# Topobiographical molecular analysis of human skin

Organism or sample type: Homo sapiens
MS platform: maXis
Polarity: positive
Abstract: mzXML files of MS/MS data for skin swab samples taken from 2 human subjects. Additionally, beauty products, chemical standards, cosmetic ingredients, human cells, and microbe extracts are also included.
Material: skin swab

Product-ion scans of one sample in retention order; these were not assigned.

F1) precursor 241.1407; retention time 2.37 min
91.054/7, 93.070/6, 105.032/19, 127.075/12, 133.087/8, 137.059/8, 139.115/7, 145.098/11, 149.094/6, 150.059/9, 159.967/7, 163.071/7, 163.111/7, 169.080/7, 183.100/9, 186.969/7, 187.067/9, 189.096/8, 197.048/8, 199.063/6, 205.120/8, 207.134/16, 222.077/7, 223.128/7, 225.149/8, 233.092/7, 239.123/11, 241.139/100

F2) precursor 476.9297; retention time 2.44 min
129.101/9, 134.042/4, 143.115/21, 154.109/4, 171.113/16, 181.052/4, 186.124/6, 242.148/4, 245.072/9, 253.094/5, 256.088/4, 278.018/4, 281.200/4, 298.143/4, 337.102/5, 351.137/4, 363.019/4, 371.140/4, 398.247/4, 420.749/4, 448.267/4, 463.087/5, 470.927/4, 471.247/4, 475.167/4, 476.926/100

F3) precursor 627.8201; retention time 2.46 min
129.094/8, 134.047/9, 168.060/8, 253.098/13, 265.141/17, 267.131/8, 267.154/10, 283.149/100, 284.152/30, 291.160/8, 310.185/8, 313.083/8, 323.146/10, 329.190/8, 337.097/15, 341.117/8, 365.134/31, 366.133/20, 389.129/8, 458.218/9, 472.197/10, 480.212/14, 501.148/10, 528.887/8, 531.900/8, 569.760/8, 580.298/8, 627.820/43

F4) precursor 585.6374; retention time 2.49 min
129.100/5, 159.113/3, 171.075/2, 186.120/3, 187.110/2, 189.089/2, 199.070/4, 199.104/2, 207.095/2, 215.103/2, 229.122/3, 249.112/2, 253.093/3, 268.158/2, 283.149/4, 314.176/3, 325.196/2, 338.106/2, 353.154/2, 365.132/5, 383.075/2, 413.255/3, 481.462/2, 481.739/3, 490.741/2, 558.289/2, 579.970/2, 585.635/100

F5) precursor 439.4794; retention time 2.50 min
106.049/47, 110.070/37, 126.050/26, 129.099/22, 169.049/26, 172.139/24, 182.164/22, 186.122/45, 221.074/20, 252.144/23, 253.090/38, 263.143/21, 269.152/19, 280.133/40, 285.154/34, 348.127/26, 379.215/21, 415.160/22, 419.151/19, 426.482/20, 430.472/32, 430.723/83, 430.974/37, 434.972/62, 435.227/61, 435.475/36, 437.224/21, 439.477/100

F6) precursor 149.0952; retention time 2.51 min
93.067/28, 102.042/21, 105.033/87, 106.980/25, 107.047/100, 107.083/20, 108.052/56, 111.078/26, 114.993/22, 121.058/23, 121.969/21, 126.038/31, 128.057/32, 130.031/24, 132.045/22, 142.064/27, 146.060/29, 149.096/52

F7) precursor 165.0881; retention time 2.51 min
91.057/18, 105.032/100, 106.035/28, 107.079/25, 109.052/14, 120.077/16, 121.064/11, 121.099/11, 122.056/15, 123.080/20, 131.052/14, 133.064/16, 135.034/14, 137.054/18, 145.017/17, 145.050/15, 147.041/14, 147.081/15, 149.108/11, 151.066/14, 153.067/14, 154.053/15, 158.079/14, 163.074/78, 163.108/17, 165.088/49

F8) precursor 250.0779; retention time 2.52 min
97.029/8, 98.973/11, 107.051/10, 110.974/8, 117.081/8, 131.082/14, 140.985/14, 149.094/14, 162.073/9, 173.129/10, 175.099/9, 184.058/9, 189.096/8, 190.097/9, 191.142/16, 193.058/12, 193.086/8, 200.996/11, 202.101/8, 213.156/10, 215.127/12, 226.002/10, 228.069/9, 231.013/13, 231.111/9, 231.178/10, 241.147/9, 250.077/100

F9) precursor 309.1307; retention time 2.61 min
105.028/5, 117.003/6, 125.062/5, 135.078/5, 139.110/5, 153.030/5, 159.112/5, 162.050/5, 167.098/9, 183.096/6, 188.069/5, 193.162/5, 196.056/5, 201.110/10, 211.059/5, 217.077/6, 234.084/17, 265.042/6, 265.074/5, 266.994/5, 285.180/5, 288.034/5, 293.128/8, 293.185/7, 307.113/6, 307.150/13, 307.247/5, 309.129/100

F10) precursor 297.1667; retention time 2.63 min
105.033/22, 110.976/8, 138.045/8, 146.055/8, 153.052/8, 161.057/8, 169.085/7, 177.090/76, 178.096/9, 183.136/8, 190.004/8, 190.078/9, 191.072/8, 209.087/10, 220.069/8, 241.078/8, 255.043/8, 255.094/9, 257.247/19, 258.244/9, 263.120/9, 265.142/8, 267.090/8, 279.118/12, 282.711/9, 295.115/18, 295.149/16, 297.166/100

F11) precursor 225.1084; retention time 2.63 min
91.054/9, 99.041/15, 101.056/4, 109.099/8, 111.009/5, 120.086/4, 125.093/6, 127.109/9, 128.113/5, 131.079/9, 131.110/7, 137.051/5, 143.108/5, 149.057/5, 178.071/5, 181.119/5, 191.141/5, 192.148/5, 201.079/5, 207.135/27, 208.142/10, 209.155/12, 211.096/5, 216.100/5, 219.050/5, 223.089/11, 223.133/8, 225.107/100

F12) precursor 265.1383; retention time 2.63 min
105.070/6, 116.057/11, 117.033/7, 125.033/6, 130.041/12, 140.028/6, 145.065/13, 146.067/6, 147.042/13, 173.058/24, 189.091/7, 190.059/13, 203.067/12, 203.140/6, 205.085/34, 206.087/13, 207.099/54, 208.099/11, 209.105/8, 217.084/23, 221.076/6, 228.138/6, 232.061/6, 236.076/8, 249.108/10, 249.145/9, 263.092/8, 265.138/100

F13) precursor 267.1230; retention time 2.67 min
115.054/8, 116.061/4, 128.061/7, 129.069/3, 131.049/2, 131.083/3, 141.068/4, 144.056/2, 157.060/3, 159.078/2, 187.074/3, 204.078/2, 219.100/5, 231.098/3, 237.111/3, 249.111/100, 250.113/15, 251.118/2, 265.140/5

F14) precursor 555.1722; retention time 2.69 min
125.060/9, 129.104/12, 135.047/11, 154.062/10, 171.060/10, 181.049/79, 199.058/25, 200.068/10, 204.025/11, 231.026/10, 241.104/23, 325.090/9, 335.151/16, 337.103/100, 337.151/11, 337.217/9, 338.101/18, 339.105/16, 339.170/12, 343.099/14, 413.169/9, 448.692/9, 513.622/16, 520.167/9, 533.551/10, 551.643/11, 551.980/11, 552.310/14

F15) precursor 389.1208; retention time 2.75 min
104.103/7, 116.070/6, 141.096/7, 147.039/8, 149.023/12, 158.006/6, 158.980/7, 165.050/6, 167.038/6, 191.073/7, 192.038/23, 197.110/6, 206.012/6, 211.131/10, 225.073/7, 227.159/6, 229.091/6, 232.107/7, 251.044/14, 252.048/6, 261.153/6, 293.166/6, 331.104/6, 355.115/14, 372.087/6, 387.139/11, 387.205/8, 389.119/100

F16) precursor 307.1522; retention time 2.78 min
93.068/6, 105.064/5, 116.063/6, 123.091/6, 135.078/5, 135.119/5, 149.099/5, 160.989/6, 161.065/6, 173.003/7, 176.066/5, 179.081/6, 201.108/9, 207.130/6, 218.106/5, 233.150/5, 235.988/6, 236.180/6, 245.155/8, 249.112/6, 254.116/6, 265.071/8, 269.221/6, 289.141/7, 291.049/8, 305.131/6, 305.190/5, 307.151/100

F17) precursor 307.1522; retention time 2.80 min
107.044/5, 108.015/5, 114.059/5, 143.105/6, 145.103/6, 147.040/6, 153.015/6, 155.058/6, 162.002/6, 173.097/6, 176.087/6, 181.050/24, 183.102/6, 193.017/5, 201.112/8, 207.135/8, 247.057/6, 251.101/6, 251.126/5, 265.133/6, 268.057/7, 270.076/8, 274.191/5, 286.081/5, 289.140/15, 290.056/6, 292.135/6, 307.150/100

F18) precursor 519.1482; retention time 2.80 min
121.103/11, 129.102/16, 136.083/12, 181.048/35, 187.075/11, 221.970/11, 237.067/11, 251.126/21, 261.107/17, 275.143/11, 279.125/17, 283.150/13, 293.101/13, 337.109/25, 343.096/13, 357.136/10, 379.111/10, 417.163/11, 469.053/11, 480.467/10, 506.277/11, 507.494/16, 508.081/12, 508.292/11, 513.514/11, 516.916/13, 517.306/21, 519.142/100

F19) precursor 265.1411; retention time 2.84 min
99.048/8, 105.069/8, 107.085/9, 116.050/8, 121.063/14, 125.096/8, 128.060/11, 129.070/18, 135.066/8, 145.062/8, 152.951/8, 159.080/16, 159.113/8, 160.047/8, 160.084/12, 167.108/14, 171.079/11, 171.101/8, 174.994/8, 189.107/15, 205.082/8, 212.080/8, 245.136/12, 247.134/10, 248.132/10, 249.111/81, 263.123/14, 265.138/100

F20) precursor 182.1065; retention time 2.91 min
100.990/3, 107.069/11, 108.074/3, 111.010/5, 113.027/3, 129.021/3, 154.074/5, 157.051/3, 163.027/3, 163.132/100, 164.135/10, 175.061/3, 182.105/71

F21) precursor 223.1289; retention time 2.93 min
109.099/3, 116.044/3, 121.064/3, 125.096/3, 133.100/7, 135.085/3, 142.064/4, 148.090/3, 151.071/3, 151.096/3, 158.061/4, 159.971/3, 163.130/11, 164.135/3, 167.144/3, 175.063/4, 177.080/3, 185.046/3, 188.972/3, 205.121/5, 207.100/3, 207.140/3, 209.149/3, 211.055/3, 214.123/14, 219.102/4, 221.114/8, 223.129/100

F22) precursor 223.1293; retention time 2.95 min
95.085/6, 97.960/5, 104.036/6, 105.068/5, 107.075/6, 109.065/6, 119.051/5, 129.031/5, 139.112/5, 143.107/9, 161.128/6, 163.133/7, 170.058/6, 171.110/5, 181.079/5, 185.041/6, 185.090/5, 189.124/6, 190.081/5, 194.101/7, 205.117/6, 207.066/9, 214.084/10, 215.122/6, 219.090/5, 221.116/6, 221.157/7, 223.129/100

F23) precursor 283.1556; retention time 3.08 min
99.042/44, 105.069/34, 119.083/23, 125.057/37, 128.060/22, 135.079/36, 137.094/21, 139.112/22, 149.095/35, 149.125/22, 161.060/22, 165.090/61, 183.100/100, 187.112/22, 192.101/25, 193.039/22, 207.037/24, 208.117/25, 209.111/25, 223.126/22, 231.078/22, 231.138/22, 245.186/22, 247.133/35, 265.081/24, 265.249/23, 267.132/41, 281.164/35

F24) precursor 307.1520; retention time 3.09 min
95.079/3, 103.057/4, 115.050/3, 123.087/3, 125.098/4, 137.096/3, 191.106/3, 193.009/3, 195.104/4, 207.066/3, 207.137/3, 208.172/3, 217.124/3, 234.156/4, 234.987/3, 237.146/3, 245.077/3, 249.102/3, 252.155/3, 260.084/3, 261.143/3, 269.071/3, 285.076/3, 287.122/3, 290.147/4, 300.141/3, 305.128/13, 307.150/100

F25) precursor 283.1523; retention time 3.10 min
99.046/7, 107.047/21, 108.050/8, 109.103/11, 121.064/11, 123.078/9, 125.061/8, 131.046/5, 133.066/9, 139.074/6, 144.058/6, 147.115/5, 165.091/20, 167.108/5, 183.101/14, 186.073/6, 187.112/13, 191.094/6, 209.071/6, 225.153/5, 235.988/6, 245.114/6, 263.155/6, 265.113/5, 265.178/6, 272.027/6, 281.163/7, 283.149/100

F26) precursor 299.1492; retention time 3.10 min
105.031/48, 106.037/10, 107.048/41, 108.051/11, 115.056/11, 121.101/11, 133.063/29, 150.101/11, 158.071/10, 166.097/13, 168.096/10, 173.089/10, 177.088/100, 178.091/15, 183.099/14, 191.102/10, 209.117/48, 211.105/10, 215.968/10, 224.096/10, 249.146/13, 257.246/21, 258.260/11, 263.169/14, 267.157/30, 274.979/10, 290.137/13, 299.147/24

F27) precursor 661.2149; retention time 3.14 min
105.070/11, 137.060/11, 140.044/11, 149.059/18, 151.037/14, 153.054/11, 177.054/16, 178.056/9, 181.049/100, 182.053/21, 184.109/9, 199.059/17, 241.082/11, 255.109/9, 273.114/11, 289.082/9, 297.145/11, 301.107/34, 302.102/9, 319.116/26, 320.123/11, 321.128/9, 327.119/9, 337.100/10, 343.100/16, 347.149/9, 365.135/44, 629.047/9

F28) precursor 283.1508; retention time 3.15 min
107.048/3, 109.103/3, 115.080/3, 125.058/7, 135.083/3, 135.117/3, 139.070/3, 148.117/3, 153.106/3, 153.126/3, 165.067/7, 167.108/3, 171.113/4, 179.078/3, 187.113/4, 188.074/3, 197.086/3, 207.115/3, 213.129/3, 223.131/5, 224.120/3, 245.147/3, 251.140/4, 253.083/12, 255.046/3, 269.138/6, 275.016/3, 283.150/100

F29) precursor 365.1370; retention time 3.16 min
97.065/4, 99.044/2, 99.081/2, 107.048/2, 107.092/3, 109.064/2, 120.079/2, 133.064/2, 149.023/2, 149.062/2, 163.082/2, 167.069/5, 168.143/2, 175.123/2, 179.078/2, 185.115/4, 189.064/2, 200.094/2, 202.095/2, 243.094/3, 253.094/3, 258.042/2, 263.124/2, 299.064/2, 315.039/2, 363.172/4, 363.219/2, 365.135/100

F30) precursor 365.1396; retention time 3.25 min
106.041/30, 109.063/29, 122.039/32, 135.082/32, 143.084/27, 144.097/26, 151.113/27, 154.062/26, 156.135/26, 181.047/27, 181.086/40, 183.151/29, 185.115/65, 193.044/29, 209.114/45, 212.129/33, 213.080/27, 229.066/27, 243.100/38, 249.104/52, 277.110/29, 309.163/100, 310.178/30, 310.213/30, 319.235/32, 346.662/32, 347.125/27, 363.174/84

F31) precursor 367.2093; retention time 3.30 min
125.096/3, 157.100/3, 165.089/2, 185.116/2, 187.072/2, 195.097/5, 205.092/2, 205.130/3, 211.067/3, 243.099/2, 251.125/21, 252.126/4, 265.140/3, 291.152/6, 293.130/3, 309.126/3, 309.164/13, 310.173/3, 348.122/2, 349.203/2, 365.134/100, 365.188/6, 367.207/37

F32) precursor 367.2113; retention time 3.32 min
116.061/2, 143.082/3, 147.107/3, 154.043/3, 167.073/2, 173.163/2, 185.115/3, 205.088/2, 207.103/2, 233.076/2, 233.159/2, 244.104/2, 248.134/2, 251.123/14, 252.131/3, 253.127/2, 260.177/2, 291.158/4, 293.070/2, 293.138/4, 309.167/7, 333.207/2, 349.198/3, 351.204/3, 365.056/2, 365.134/100, 365.192/18, 367.208/45

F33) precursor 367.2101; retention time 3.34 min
119.081/5, 120.937/3, 145.099/3, 149.023/4, 153.089/6, 185.111/6, 207.077/3, 209.125/4, 209.157/3, 224.143/3, 225.106/4, 243.102/4, 251.125/19, 252.124/5, 260.033/3, 267.158/3, 269.145/3, 289.105/3, 291.156/4, 293.136/8, 309.163/16, 311.167/3, 315.198/3, 328.159/4, 347.172/3, 365.135/100, 365.191/23, 367.209/55

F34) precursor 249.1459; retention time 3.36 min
99.043/3, 105.036/6, 106.036/3, 115.050/3, 121.066/4, 121.096/4, 133.061/4, 133.098/3, 139.077/4, 143.070/6, 146.075/3, 151.069/4, 153.090/4, 165.140/4, 174.095/3, 179.107/4, 186.067/4, 188.078/4, 190.089/3, 191.054/6, 191.102/5, 201.104/3, 202.084/4, 207.077/4, 220.087/4, 230.045/3, 247.129/6, 249.145/100

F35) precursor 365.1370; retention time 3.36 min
109.065/3, 113.046/2, 119.088/2, 124.048/2, 163.110/3, 167.066/3, 171.110/2, 181.033/2, 185.111/4, 193.120/2, 221.123/2, 223.124/2, 239.128/2, 243.094/3, 245.108/2, 250.013/2, 251.123/8, 255.100/2, 256.110/2, 303.148/2, 304.132/2, 306.178/3, 309.166/5, 331.186/3, 349.193/2, 363.175/6, 363.207/3, 365.135/100

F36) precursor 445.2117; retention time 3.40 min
107.083/7, 125.044/13, 153.085/7, 161.070/8, 164.125/7, 175.073/7, 179.086/8, 185.010/10, 187.026/15, 201.109/15, 203.021/23, 213.092/7, 238.109/7, 241.091/17, 257.067/12, 259.098/15, 291.035/8, 300.160/15, 302.164/100, 303.164/31, 310.157/15, 329.125/14, 330.128/8, 332.169/8, 347.143/9, 409.190/8, 429.249/9, 445.209/47

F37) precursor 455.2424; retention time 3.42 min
183.078/3, 202.063/4, 229.091/11, 253.137/2, 257.068/10, 258.078/2, 273.170/2, 275.079/12, 279.072/2, 310.153/100, 311.156/8, 312.147/4, 318.656/2, 329.126/2, 335.150/2, 347.136/2, 452.265/3, 453.276/15

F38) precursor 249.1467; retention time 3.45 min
91.056/5, 105.068/5, 109.062/6, 117.064/5, 119.083/5, 123.083/5, 126.054/6, 127.035/7, 129.071/6, 134.054/5, 147.047/5, 152.023/5, 159.067/6, 161.062/5, 166.010/6, 167.105/5, 169.124/6, 172.032/5, 178.156/5, 182.999/6, 189.054/5, 189.132/6, 191.144/5, 193.017/7, 207.097/5, 207.116/5, 245.121/5, 249.145/100

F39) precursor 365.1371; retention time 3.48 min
100.047/2, 128.983/2, 130.074/2, 155.106/3, 162.965/2, 165.122/2, 167.071/2, 169.113/2, 185.037/2, 185.112/2, 195.108/2, 243.100/4, 244.104/3, 249.087/2, 249.109/3, 251.168/2, 262.134/2, 263.117/3, 277.080/2, 277.103/2, 289.142/2, 307.149/3, 322.068/2, 363.140/2, 363.178/5, 363.211/10, 363.250/2, 365.135/100

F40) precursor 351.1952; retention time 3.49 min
98.059/26, 107.048/45, 109.063/33, 139.036/26, 148.112/26, 153.092/59, 155.042/32, 155.125/36, 159.077/26, 159.123/27, 167.105/40, 170.055/40, 171.062/100, 174.986/26, 181.133/34, 193.086/43, 223.165/26, 225.105/30, 230.079/41, 231.132/26, 232.134/26, 236.091/32, 253.106/27, 255.116/28, 277.153/26, 293.165/30, 325.105/27, 349.192/88

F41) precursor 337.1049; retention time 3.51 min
115.040/2, 121.101/2, 145.048/3, 153.092/3, 155.103/2, 160.057/3, 169.064/2, 173.126/2, 193.113/3, 195.138/2, 205.114/2, 214.082/3, 216.071/3, 219.123/2, 220.081/2, 223.141/2, 225.100/3, 227.094/3, 239.057/2, 239.085/2, 243.142/2, 252.083/2, 276.098/2, 291.188/2, 305.140/3, 335.147/5, 335.179/21, 337.103/100

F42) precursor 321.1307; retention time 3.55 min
105.069/7, 107.046/6, 119.083/7, 123.043/6, 123.109/7, 141.086/8, 149.106/6, 179.001/7, 183.094/10, 184.050/6, 191.058/6, 192.087/6, 203.086/9, 205.088/6, 207.189/7, 210.095/8, 217.118/7, 225.145/6, 249.159/7, 263.052/7, 275.039/6, 275.091/7, 276.068/6, 305.167/6, 319.050/7, 319.102/7, 319.151/15, 321.129/100

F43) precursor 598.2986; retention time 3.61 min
99.042/8, 125.000/19, 147.078/9, 163.115/8, 184.073/70, 193.119/8, 209.117/7, 211.030/8, 220.090/8, 221.070/8, 229.009/10, 283.097/8, 288.163/7, 294.164/8, 335.121/7, 337.104/8, 357.875/7, 362.228/8, 368.456/8, 375.176/8, 385.888/7, 418.153/8, 449.284/7, 486.772/8, 577.913/8, 580.551/8, 595.337/11, 598.299/100

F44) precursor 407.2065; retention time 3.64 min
105.070/7, 109.030/7, 121.101/8, 129.056/7, 133.084/7, 135.934/7, 147.081/8, 151.040/8, 185.111/8, 186.095/8, 186.138/8, 198.149/7, 206.117/8, 223.092/8, 227.088/7, 233.153/7, 237.094/7, 251.045/12, 251.122/22, 292.077/9, 313.224/8, 326.091/9, 338.226/8, 373.257/8, 377.220/8, 405.186/13, 405.226/13, 407.202/100

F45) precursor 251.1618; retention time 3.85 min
105.028/10, 116.059/4, 119.080/3, 121.064/4, 135.078/2, 136.013/3, 145.065/4, 155.088/4, 160.989/3, 162.055/4, 169.121/4, 177.087/3, 187.140/3, 189.936/3, 195.098/6, 215.136/4, 217.121/3, 232.067/3, 233.113/4, 233.147/4, 235.131/6, 249.146/16, 251.159/100

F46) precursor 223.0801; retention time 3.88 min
99.042/8, 104.985/8, 105.034/37, 105.067/15, 114.044/8, 117.001/9, 121.063/8, 135.115/8, 149.057/8, 154.080/8, 160.991/14, 172.086/8, 178.996/15, 184.101/9, 196.053/9, 197.007/32, 205.062/9, 205.124/8, 205.151/16, 207.031/8, 207.063/8, 209.108/9, 211.079/9, 214.074/9, 215.020/9, 221.116/8, 221.157/9, 223.080/100

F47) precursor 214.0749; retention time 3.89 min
93.974/12, 94.074/15, 101.052/13, 105.032/60, 106.037/17, 110.106/11, 122.103/13, 123.044/22, 126.098/11, 128.077/12, 136.121/15, 137.098/13, 149.062/25, 150.062/12, 160.988/14, 172.105/12, 175.143/11, 176.116/11, 176.154/21, 177.085/18, 177.146/13, 178.089/11, 178.995/12, 181.081/11, 195.100/100, 195.163/11, 196.104/11, 212.103/12

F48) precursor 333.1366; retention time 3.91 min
105.033/28, 149.059/100, 150.061/20, 157.053/8, 161.064/5, 167.065/11, 176.137/7, 197.010/7, 197.045/5, 206.063/6, 235.099/6, 236.087/61, 237.094/6, 238.081/6, 238.219/5, 245.093/25, 246.102/7, 249.033/6, 281.169/6, 295.033/9, 299.738/6, 302.916/6, 314.092/7, 315.123/21, 316.125/8, 331.149/10, 331.217/6, 331.268/7

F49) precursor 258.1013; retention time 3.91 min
99.077/6, 105.032/30, 106.035/6, 108.090/6, 139.100/7, 141.051/7, 141.091/6, 145.067/5, 161.080/6, 162.881/6, 163.074/100, 164.079/26, 177.125/7, 178.998/6, 217.082/35, 218.091/9, 219.088/6, 223.073/6, 225.153/7, 227.079/6, 229.089/7, 230.090/6, 236.083/18, 239.124/41, 240.132/13, 241.133/7, 248.121/6, 258.100/10

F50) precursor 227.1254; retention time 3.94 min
97.063/4, 107.085/4, 109.067/4, 109.099/9, 113.963/4, 125.131/4, 133.101/7, 147.011/4, 147.113/4, 149.059/27, 149.099/4, 151.008/4, 151.112/6, 152.116/5, 155.105/7, 162.098/5, 173.134/6, 191.144/11, 199.138/5, 207.060/4, 207.948/4, 208.143/4, 209.153/7, 211.096/4, 215.084/4, 225.114/4, 225.144/7, 227.123/100

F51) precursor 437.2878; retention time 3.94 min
151.105/4, 154.953/4, 161.994/4, 181.084/5, 189.095/4, 193.119/4, 205.091/4, 211.130/4, 215.025/4, 223.131/4, 227.125/11, 231.141/4, 234.043/4, 237.106/8, 249.159/4, 260.077/5, 262.111/5, 271.109/4, 275.095/4, 276.128/4, 295.061/4, 325.122/4, 392.138/5, 401.254/5, 403.287/4, 435.232/21, 435.269/14, 437.286/100
